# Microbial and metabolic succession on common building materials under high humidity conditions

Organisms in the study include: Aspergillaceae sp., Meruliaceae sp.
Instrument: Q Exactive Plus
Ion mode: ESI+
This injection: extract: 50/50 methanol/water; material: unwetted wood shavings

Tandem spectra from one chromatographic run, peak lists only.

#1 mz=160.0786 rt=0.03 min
>50%: 113.964
15-50%: 118.032; 75.026; 92.053; 97.969
4-15%: 72.937; 141.958; 136.042; 127.979; 56.942

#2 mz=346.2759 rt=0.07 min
>50%: 75.026; 286.218
15-50%: 304.230
4-15%: 117.073; 93.036; 277.042; 287.223; 89.042; 76.955
<4%: 71.966

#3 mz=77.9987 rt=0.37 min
>50%: 63.998
15-50%: 61.011; 63.505; 64.496; 64.500
4-15%: 63.501; 76.361; 75.082; 60.552; 65.516

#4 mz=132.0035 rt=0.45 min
>50%: 72.937; 113.964
4-15%: 115.964; 90.948; 117.959; 88.004; 127.979; 78.999
<4%: 75.026; 89.002

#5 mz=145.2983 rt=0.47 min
>50%: 100.075; 103.955
15-50%: 104.008; 122.019; 121.966
4-15%: 82.065; 126.972; 62.929; 85.945; 128.070

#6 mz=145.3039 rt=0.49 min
>50%: 100.075; 103.955
15-50%: 104.008; 121.966; 82.065; 122.019
4-15%: 128.070; 99.114; 126.972; 101.050

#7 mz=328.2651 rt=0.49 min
>50%: 246.862; 218.867
15-50%: 264.872; 236.877; 208.883; 190.872; 75.026
4-15%: 98.984; 172.862; 245.865

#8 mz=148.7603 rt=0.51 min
>50%: 73.065; 59.049
15-50%: 130.966; 89.940; 72.937; 121.028
4-15%: 113.964; 88.932; 112.956; 105.033

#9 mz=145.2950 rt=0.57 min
>50%: 100.076; 103.955
15-50%: 122.019; 104.008; 121.966
4-15%: 82.065; 62.929; 126.972; 85.945; 128.070

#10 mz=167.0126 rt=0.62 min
>50%: 84.960
15-50%: 73.065
4-15%: 126.972; 105.963; 108.961; 125.986; 59.049; 85.945; 124.956; 125.964

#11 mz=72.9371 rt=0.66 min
>50%: 72.937; 55.054
15-50%: 56.183; 63.266; 69.728; 58.811

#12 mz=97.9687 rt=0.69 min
>50%: 72.937
15-50%: 77.999; 87.004; 90.948

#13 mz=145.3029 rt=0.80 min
>50%: 100.075
15-50%: 103.955; 121.966; 122.019
4-15%: 104.008; 82.065; 126.972; 128.070; 62.929; 85.945

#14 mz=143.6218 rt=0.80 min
>50%: 84.960
4-15%: 81.999; 88.084; 97.101; 79.879; 55.054
<4%: 88.896; 98.060; 81.994; 83.086

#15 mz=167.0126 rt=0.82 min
>50%: 84.960
15-50%: 73.065
4-15%: 126.972; 108.961; 105.963; 59.049; 125.964; 142.967; 125.986; 85.945

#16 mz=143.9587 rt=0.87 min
>50%: 84.960
15-50%: 103.955
4-15%: 104.008; 81.996; 122.019; 121.966; 79.877
<4%: 88.087; 126.972; 79.873

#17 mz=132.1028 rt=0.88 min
>50%: 72.937; 113.964
15-50%: 115.964
4-15%: 88.004; 90.948; 117.960; 78.999; 75.026
<4%: 89.002; 127.979

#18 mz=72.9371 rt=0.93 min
>50%: 55.054
15-50%: 58.969; 58.662; 56.571; 67.250; 55.152; 56.457; 58.532; 63.226

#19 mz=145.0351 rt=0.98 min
>50%: 84.960
4-15%: 100.076; 104.008; 122.019
<4%: 110.009; 103.955; 85.963; 82.065

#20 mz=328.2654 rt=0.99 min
>50%: 75.026; 246.862; 98.984
15-50%: 218.867; 264.872; 208.882; 236.877; 190.872
4-15%: 286.220; 117.073

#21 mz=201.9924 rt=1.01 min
>50%: 161.012; 130.008; 84.960
15-50%: 113.963; 115.006; 137.964; 141.958; 101.950; 78.997; 97.969

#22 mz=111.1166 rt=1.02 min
>50%: 70.013; 61.007; 56.965
15-50%: 79.018
4-15%: 77.020; 88.004; 86.026; 70.980; 78.999
<4%: 89.002

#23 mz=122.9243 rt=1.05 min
>50%: 70.013; 61.007
15-50%: 79.018; 56.965

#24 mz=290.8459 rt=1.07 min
>50%: 122.924
4-15%: 119.047; 126.995; 119.055
<4%: 112.990

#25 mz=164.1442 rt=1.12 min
>50%: 106.065; 147.055
15-50%: 146.071; 96.044
4-15%: 145.141; 69.033; 118.942; 72.937
<4%: 97.028; 74.953

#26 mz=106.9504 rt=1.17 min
>50%: 88.076; 91.054
15-50%: 70.065; 60.045; 52.984

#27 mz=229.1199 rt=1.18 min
>50%: 225.830
15-50%: 216.255; 213.200; 198.855
4-15%: 225.807; 142.086; 210.211; 190.931; 70.065; 196.160

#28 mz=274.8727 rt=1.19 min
>50%: 122.924
4-15%: 114.156; 112.979; 113.071; 119.048
<4%: 138.887; 126.997; 112.986; 162.111; 160.124

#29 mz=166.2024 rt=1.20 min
>50%: 84.960; 148.075
15-50%: 106.065
4-15%: 107.068; 148.059; 164.026; 147.055; 162.010; 164.037; 73.065

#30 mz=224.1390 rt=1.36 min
>50%: 149.023; 129.102
15-50%: 150.027
4-15%: 72.081; 113.964; 141.959; 224.140; 177.054; 73.065; 96.044

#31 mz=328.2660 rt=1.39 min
>50%: 75.026; 98.984
4-15%: 144.102; 117.073; 191.023; 85.028; 196.072; 175.058; 286.220; 237.029

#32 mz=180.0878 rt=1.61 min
>50%: 113.964
15-50%: 141.958; 97.969; 136.075
4-15%: 72.937; 123.044; 127.979; 165.054; 147.044; 56.943

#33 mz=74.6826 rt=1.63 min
>50%: 74.685; 57.034; 74.680; 72.835
15-50%: 71.646; 71.061; 72.840; 69.909; 69.345; 57.456

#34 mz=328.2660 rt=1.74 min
>50%: 75.026; 183.074; 98.984
4-15%: 286.220; 117.073; 98.037; 70.065; 168.062; 99.949; 245.104

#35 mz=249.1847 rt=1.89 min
>50%: 161.096
15-50%: 118.077; 171.076; 70.065
4-15%: 125.071; 162.099; 199.072; 160.125
<4%: 176.119; 217.082

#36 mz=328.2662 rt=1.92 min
>50%: 75.026; 98.984; 183.074
15-50%: 86.060
4-15%: 117.073; 286.220; 152.031; 168.063; 70.065; 93.037

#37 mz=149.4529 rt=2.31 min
>50%: 73.065; 59.049
15-50%: 131.930; 121.028; 90.903
4-15%: 132.003; 105.033; 132.044; 74.068; 104.008

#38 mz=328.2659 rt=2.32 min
>50%: 75.026; 98.984
15-50%: 286.219
4-15%: 117.073; 314.797; 93.036; 291.184; 76.956; 173.197
<4%: 158.984

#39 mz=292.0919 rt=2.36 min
>50%: 292.093; 157.083
15-50%: 246.088
4-15%: 155.184; 287.320; 159.017; 155.195; 248.274; 181.892; 206.055

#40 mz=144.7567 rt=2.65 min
>50%: 87.063; 86.060
15-50%: 84.960
4-15%: 127.039; 122.019; 104.009; 103.955
<4%: 83.991; 88.064; 76.987

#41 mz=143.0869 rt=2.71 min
>50%: 86.060
4-15%: 83.040; 90.909; 87.063
<4%: 90.073; 90.068; 80.881; 84.908

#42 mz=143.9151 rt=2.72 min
>50%: 86.060
4-15%: 87.063; 83.043; 90.068; 83.037
<4%: 90.904; 80.875; 90.908; 90.073

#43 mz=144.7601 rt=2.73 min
>50%: 87.063; 86.060
4-15%: 84.960; 88.064; 103.956
<4%: 104.009; 100.076; 127.039; 122.019; 99.044

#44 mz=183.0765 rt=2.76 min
>50%: 113.964
15-50%: 141.958; 97.969
4-15%: 112.076; 72.937; 142.086; 127.979; 56.942; 155.081
<4%: 125.060

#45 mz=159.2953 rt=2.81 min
>50%: 113.964
15-50%: 118.032; 97.969; 75.026; 92.052
4-15%: 72.937; 141.958; 56.942; 136.042; 127.979

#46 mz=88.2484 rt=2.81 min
>50%: 61.029
15-50%: 56.965; 70.065
4-15%: 72.044

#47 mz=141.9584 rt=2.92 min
>50%: 86.060
4-15%: 83.043; 80.882
<4%: 90.910; 90.071; 83.037; 80.876

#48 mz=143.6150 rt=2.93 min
>50%: 86.060
4-15%: 84.959; 87.063
<4%: 83.037; 83.043; 90.903

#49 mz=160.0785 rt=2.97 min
>50%: 113.964
15-50%: 118.032; 97.969; 75.026; 92.052
4-15%: 141.958; 72.937; 133.065; 56.942; 127.979

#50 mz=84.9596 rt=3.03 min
>50%: 56.965; 67.017; 67.054
15-50%: 84.959; 79.962

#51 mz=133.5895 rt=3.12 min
>50%: 75.026; 115.964; 74.937; 56.965
15-50%: 131.092; 105.070; 73.065; 87.044; 91.054; 55.018

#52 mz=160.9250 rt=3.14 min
>50%: 113.964
15-50%: 118.032; 75.026; 97.969; 92.053; 84.960; 133.065
4-15%: 72.937; 141.959; 56.942

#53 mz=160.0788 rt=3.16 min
>50%: 113.964
15-50%: 118.032; 97.969; 75.026; 92.053
4-15%: 72.937; 141.959; 133.065; 56.942; 127.979

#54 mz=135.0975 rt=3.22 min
>50%: 73.065
15-50%: 89.060
4-15%: 74.918; 68.997
<4%: 89.882; 67.900; 118.032; 74.068; 69.000

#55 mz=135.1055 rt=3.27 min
>50%: 73.065
15-50%: 89.059
<4%: 74.068; 74.915

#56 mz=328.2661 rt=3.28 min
>50%: 75.026; 98.984
4-15%: 286.219; 117.073; 186.784; 179.188; 136.132; 97.094; 91.046
<4%: 56.065

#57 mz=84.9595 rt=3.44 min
>50%: 56.965
15-50%: 67.016; 67.054; 84.960

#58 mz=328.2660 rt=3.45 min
>50%: 75.026
15-50%: 98.984; 117.073
4-15%: 286.219; 93.036; 97.100
<4%: 219.973; 98.037; 216.837; 281.025

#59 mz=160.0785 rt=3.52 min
>50%: 113.964
15-50%: 118.032; 97.969; 75.026; 92.052
4-15%: 141.958; 72.937; 127.979; 133.065; 56.942

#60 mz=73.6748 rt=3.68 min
>50%: 71.648; 70.483; 71.062
15-50%: 69.911; 69.350; 68.792; 67.162; 69.915; 68.241; 66.630
